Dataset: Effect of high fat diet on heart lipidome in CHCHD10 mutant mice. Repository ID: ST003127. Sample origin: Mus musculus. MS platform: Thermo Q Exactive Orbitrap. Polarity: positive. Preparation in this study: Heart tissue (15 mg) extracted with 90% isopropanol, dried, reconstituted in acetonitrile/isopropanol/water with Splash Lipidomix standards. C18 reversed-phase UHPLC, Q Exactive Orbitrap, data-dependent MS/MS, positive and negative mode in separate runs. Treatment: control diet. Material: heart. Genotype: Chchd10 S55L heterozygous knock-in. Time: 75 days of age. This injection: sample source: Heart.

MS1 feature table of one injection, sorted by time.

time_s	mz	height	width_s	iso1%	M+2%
1281	671.5592	9.0e5	6	38	-
1281	654.6023	8.7e5	12	-	-
1281	287.2365	7.6e5	8	-	-
1281	670.5346	6.9e5	7	-	-
1281	878.6983	6.2e5	11	58	-
1281	832.6179	4.9e5	17	-	-
1281	666.5807	4.1e5	8	-	-
1281	780.6686	4.0e5	20	-	-
1281	920.7073	3.9e5	27	-	-
1281	579.5813	3.7e5	6	-	-
1281	676.5851	3.2e5	6	-	-
1281	695.5482	3.0e5	6	-	-
1281	881.6237	3.0e5	12	-	-
1281	725.6094	2.4e5	12	-	-
1282	808.6194	2.8e6	9	46	-
1282	912.7057	2.7e6	10	71	24
1282	651.5310	1.9e6	11	52	-
1282	655.5650	1.2e6	10	53	-
1282	569.5135	1.1e6	8	32	-
1282	387.2888	1.1e6	17	32	-
1282	672.5911	8.0e5	10	53	-
1282	917.6619	5.8e5	8	-	-
1282	829.6872	5.0e5	12	-	-
1282	752.5042	3.7e5	11	-	-
1282	269.2258	3.5e5	7	-	-
1282	632.5281	2.9e5	37	-	-
1283	646.5757	3.8e6	8	43	13
1283	830.6032	6.8e5	21	44	-
1283	668.6143	3.6e5	8	-	-
1283	625.5161	3.5e5	13	-	-
1283	677.5464	3.0e5	10	-	-
1284	856.6773	2.3e6	10	58	19
1284	725.3954	1.4e6	11	41	-
1284	918.6973	8.2e5	10	72	-
1284	620.5601	4.3e5	11	-	-
1284	311.2575	4.1e5	7	-	-
1284	265.2522	4.0e5	6	-	-
1284	655.6055	3.7e5	10	-	-
1284	705.4959	3.4e5	11	-	-
1284	811.6824	3.3e5	8	-	-
